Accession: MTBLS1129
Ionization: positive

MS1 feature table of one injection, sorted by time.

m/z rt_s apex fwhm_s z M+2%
945.187 212 3.3e3 2 - -
255.101 213 1.8e4 2 - -
171.386 213 1.4e4 2 - -
89.070 213 1.1e4 2 - -
273.112 213 8.3e3 3 - -
347.298 213 5.7e3 2 - -
936.530 213 4.7e3 2 - -
697.368 213 4.1e3 3 2 -
487.744 213 3.9e3 3 2 -
712.049 213 1.7e4 2 3 -
678.573 213 5.7e3 2 - -
174.184 213 3.5e3 2 - -
788.616 214 7.9e3 2 - -
678.773 214 6.0e3 2 - -
657.182 214 5.7e3 3 2 -
788.811 214 5.5e3 2 - -
848.213 214 5.1e3 2 - -
847.962 214 4.6e3 2 2 -
678.975 214 3.7e3 2 - -
816.602 214 3.3e3 2 - -
779.734 214 1.1e4 2 3 -
788.410 214 6.2e3 3 - -
836.694 214 5.6e3 2 - -
836.453 214 4.9e3 3 - -
594.542 214 4.7e3 2 - -
594.291 214 3.9e3 2 2 -
286.200 214 3.9e3 2 - -
779.402 214 1.0e4 3 3 -
836.441 214 4.3e3 2 - -
297.051 215 6.7e3 2 - -
319.035 215 4.5e3 2 - -
177.952 215 6.7e3 33 - -
282.903 215 3.8e3 30 - -
255.010 215 3.5e3 9 - -
236.168 216 6.3e3 3 - -
218.148 216 5.5e3 2 - -
695.877 216 4.2e3 2 2 -
484.301 216 8.2e3 3 1 -
667.363 216 3.6e3 2 - -
236.999 217 5.6e3 18 - -
217.104 217 6.5e3 3 - -
295.048 217 4.2e3 3 - -
234.081 217 1.5e4 2 - -
149.059 217 1.4e4 3 - -
199.129 217 7.2e3 1 - -
706.223 218 7.3e3 2 - -
706.418 218 4.4e3 2 - -
882.265 218 3.9e3 3 - -
312.151 218 5.0e3 3 - -
380.251 218 4.5e3 3 - -
882.526 218 3.9e3 3 - -
705.820 218 3.5e3 2 1 -
292.118 219 5.8e3 2 - -
234.203 219 4.1e3 3 - -
272.933 219 9.1e3 36 - -
441.246 219 4.7e3 11 1 -
234.206 219 4.1e3 2 - -
147.037 220 4.5e3 6 - -
278.024 220 3.7e3 3 - -
711.398 221 7.1e3 2 - -
256.954 221 3.6e3 3 - -
126.990 222 5.4e3 27 - -
416.351 222 4.8e3 2 - -
424.280 222 4.3e3 2 - -
476.262 222 3.2e3 2 2 -
596.828 223 1.4e4 3 - -
794.430 223 1.4e4 2 3 -
279.092 223 8.4e3 6 - -
794.435 223 1.3e4 2 3 -
177.955 223 6.2e3 6 - -
605.567 223 5.4e3 1 2 -
807.075 223 3.1e3 2 3 -
818.781 224 1.1e4 2 3 -
624.081 224 3.6e3 2 - -
337.226 225 4.1e3 2 - -
282.195 225 3.4e3 2 - -
771.878 225 3.2e3 2 - -
326.084 225 6.7e3 2 - -
310.235 225 3.7e3 2 - -
264.118 225 3.1e3 3 - -
624.601 227 3.9e3 2 - -
782.565 227 3.2e3 2 - -
256.954 227 3.8e3 6 - -
123.040 227 1.4e4 276 - -
282.903 227 3.9e3 3 - -
468.307 227 3.3e3 4 - -
385.145 228 9.9e3 2 1 -
440.259 229 3.7e3 10 - -
204.174 229 5.8e3 2 - -
284.116 229 3.9e3 2 - -
168.024 230 4.5e3 159 - -
732.552 230 4.1e3 14 - -
430.327 230 3.8e3 2 - -
219.899 230 3.3e3 8 - -
279.092 230 8.0e3 3 - -
139.017 230 7.5e3 148 - -
315.175 230 4.7e3 3 - -
256.951 230 3.4e3 4 - -
782.576 230 3.3e3 5 - -
872.806 230 3.2e3 2 - -
231.907 231 7.1e3 32 - -
784.583 231 5.5e3 11 - -
257.975 231 4.3e3 8 - -
407.205 231 3.4e3 4 - -
758.568 231 1.3e4 24 1 -
389.248 231 3.3e3 4 - -
218.148 231 6.0e3 4 - -
194.153 232 8.3e3 46 - -
317.210 232 6.6e3 3 1 -
872.413 232 6.3e3 3 2 -
409.193 232 4.5e3 2 - -
335.220 232 3.8e3 3 - -
754.514 232 3.2e3 2 - -
353.233 232 1.1e4 3 1 -
393.223 232 8.3e3 3 - -
308.221 232 7.8e3 2 - -
409.187 232 4.3e3 3 - -
218.151 233 5.8e3 10 - -
714.721 233 3.8e3 3 3 -
780.544 233 3.2e3 7 - -
207.093 233 4.5e3 3 - -
398.761 233 5.6e3 22 - -
218.977 234 4.2e3 3 - -
255.010 234 3.7e3 15 - -
784.582 234 6.0e3 11 - -
273.951 234 4.0e3 4 - -
782.564 235 5.4e3 12 - -
428.311 235 4.1e3 2 - -
760.574 235 3.3e3 5 - -
279.092 235 8.1e3 4 - -
282.903 235 3.6e3 6 - -
699.129 235 5.8e3 3 2 -
698.885 235 4.0e3 2 - -
115.960 236 3.9e3 31 - -
931.848 236 3.8e3 3 - -
231.904 237 6.2e3 3 - -
785.590 237 3.9e3 18 - -
760.580 237 3.6e3 12 1 -
443.347 237 3.7e3 2 - -
272.936 238 8.6e3 3 - -
257.975 238 4.0e3 4 - -
273.955 238 3.9e3 4 - -
439.228 238 6.2e3 19 - -
218.974 240 3.8e3 8 - -
273.951 240 3.8e3 11 - -
282.903 241 3.5e3 5 - -
318.878 241 1.2e4 2 - -
188.917 241 1.0e4 1 - -
231.907 241 7.1e3 4 - -
256.954 242 3.5e3 20 - -
443.347 242 3.6e3 2 - -
115.959 243 4.3e3 9 - -
272.936 243 7.9e3 4 - -
231.904 243 6.2e3 2 - -
229.142 243 3.4e3 2 - -
177.950 244 5.4e3 5 - -
784.582 245 3.7e3 5 - -
272.933 246 8.0e3 11 - -
96.960 246 3.2e3 99 - -
282.903 247 3.6e3 8 - -
296.117 248 8.6e3 2 1 -
299.108 248 9.2e3 3 1 -
219.899 249 3.3e3 10 - -
115.959 249 3.8e3 6 - -
115.962 250 4.1e3 4 - -
391.207 250 8.4e3 8 1 -
229.139 250 3.3e3 10 - -
375.234 250 6.4e3 2 - -
213.145 252 8.5e3 3 - -
273.951 252 3.4e3 3 - -
393.222 252 5.3e3 6 - -
335.220 252 3.9e3 5 - -
357.136 253 5.3e3 3 - -
471.181 253 1.5e4 2 1 -
226.178 253 5.9e3 3 - -
266.170 253 4.4e3 2 - -
219.896 253 3.3e3 3 - -
218.974 254 3.6e3 4 - -
282.907 254 3.5e3 3 - -
423.233 254 2.1e4 5 1 -
261.110 254 6.8e3 3 - -
307.182 254 3.4e3 3 - -
404.134 254 4.6e3 2 - -
279.092 255 7.8e3 5 - -
90.506 255 3.2e3 3 - -
292.069 255 4.0e3 3 - -
219.171 256 4.8e3 2 - -
356.076 256 3.4e3 3 - -
231.907 256 7.1e3 16 - -
256.954 256 3.4e3 7 - -
465.142 256 1.7e4 2 1 71
434.158 256 1.7e4 3 - -
401.178 256 1.7e4 3 1 48
187.373 256 1.4e4 2 - -
456.167 256 7.7e3 2 1 -
474.131 256 7.0e3 3 - -
463.139 256 6.4e3 2 - -
435.380 256 6.2e3 4 - -
475.122 256 3.9e3 3 1 -
429.165 256 3.6e3 2 - -
